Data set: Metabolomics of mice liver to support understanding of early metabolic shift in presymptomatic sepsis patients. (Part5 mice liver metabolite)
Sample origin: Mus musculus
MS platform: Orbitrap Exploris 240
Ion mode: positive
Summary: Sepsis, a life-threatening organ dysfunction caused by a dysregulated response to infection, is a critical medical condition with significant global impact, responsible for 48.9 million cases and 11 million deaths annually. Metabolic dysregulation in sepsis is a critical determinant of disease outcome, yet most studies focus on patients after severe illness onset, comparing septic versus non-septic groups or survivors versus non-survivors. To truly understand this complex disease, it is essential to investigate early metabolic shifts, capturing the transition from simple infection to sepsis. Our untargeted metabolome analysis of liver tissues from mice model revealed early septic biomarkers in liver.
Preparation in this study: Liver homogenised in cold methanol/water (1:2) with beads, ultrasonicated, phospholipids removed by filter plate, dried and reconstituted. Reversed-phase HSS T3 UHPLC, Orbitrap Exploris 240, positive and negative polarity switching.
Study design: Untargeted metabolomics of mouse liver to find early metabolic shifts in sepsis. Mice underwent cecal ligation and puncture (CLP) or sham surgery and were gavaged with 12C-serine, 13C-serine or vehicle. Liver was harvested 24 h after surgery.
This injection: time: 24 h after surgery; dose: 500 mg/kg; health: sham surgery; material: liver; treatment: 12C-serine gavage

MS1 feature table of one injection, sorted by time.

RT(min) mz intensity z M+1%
5.30 80.049 7.0e5 - -
5.30 260.197 5.7e5 - -
5.30 333.192 5.5e5 1 17
5.30 245.100 4.9e5 - -
5.30 413.138 3.8e5 - -
5.30 596.600 3.6e5 3 72
5.30 431.225 2.8e5 - -
5.30 585.955 2.3e5 3 82
5.31 392.203 1.1e6 3 55
5.31 346.197 8.9e5 - -
5.31 229.663 5.3e5 2 17
5.31 557.968 5.2e5 3 94
5.31 587.800 4.8e5 2 58
5.31 544.345 4.5e5 - -
5.31 120.081 4.0e5 - -
5.31 387.272 3.8e5 - -
5.31 275.100 2.0e5 - -
5.32 320.175 1.2e6 - -
5.32 239.137 9.2e5 - -
5.32 488.283 8.9e5 1 32
5.32 245.150 7.9e5 2 20
5.32 132.102 6.5e5 - -
5.32 533.235 5.9e5 - -
5.32 331.234 1.9e5 - -
5.33 118.086 1.0e6 - -
5.33 402.246 7.8e5 1 20
5.33 433.302 6.7e5 - -
5.33 277.164 6.3e5 - -
5.33 586.831 4.4e5 2 62
5.33 554.289 4.0e5 3 68
5.33 515.282 3.7e5 3 73
5.33 302.196 3.5e5 - -
5.33 262.165 2.6e5 - -
5.33 701.885 2.3e5 - -
5.34 569.159 2.0e6 - -
5.34 385.256 1.7e6 1 19
5.34 323.039 1.2e6 1 10
5.34 192.138 8.3e5 1 12
5.34 133.050 7.5e5 - -
5.34 480.282 6.0e5 1 27
